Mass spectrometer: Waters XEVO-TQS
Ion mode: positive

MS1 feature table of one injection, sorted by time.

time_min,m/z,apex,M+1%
7.74,68.872,5.1e6,-
7.74,178.892,4.9e6,-
7.74,193.044,4.7e6,-
7.75,601.089,7.1e6,-
7.75,94.617,5.8e6,-
7.75,278.144,5.6e6,-
7.75,146.617,5.5e6,-
7.77,490.074,6.6e6,-
7.77,631.562,6.1e6,-
7.77,136.627,6.0e6,-
7.77,274.943,5.3e6,-
7.77,122.987,4.9e6,-
7.77,280.193,4.2e6,-
7.79,778.038,6.6e6,-
7.79,601.409,6.4e6,-
7.79,219.170,6.3e6,-
7.79,174.730,6.3e6,-
7.79,215.072,6.1e6,-
7.79,601.537,5.7e6,-
7.79,194.837,5.5e6,-
7.80,490.458,5.8e6,-
7.80,295.113,5.8e6,-
7.80,179.148,5.3e6,-
7.80,195.157,5.1e6,-
7.80,333.210,5.0e6,-
7.82,490.202,6.1e6,-
7.82,282.050,5.4e6,-
7.82,68.744,5.2e6,-
7.84,153.085,7.6e6,-
7.84,109.218,7.0e6,-
7.84,275.263,5.4e6,-
7.84,135.026,5.1e6,-
7.85,218.978,6.2e6,-
7.85,275.071,5.4e6,-
7.85,162.947,5.2e6,-
7.85,100.124,5.1e6,-
7.85,512.546,5.0e6,-
7.87,215.136,6.1e6,-
7.87,219.234,5.9e6,-
7.87,275.199,5.3e6,-
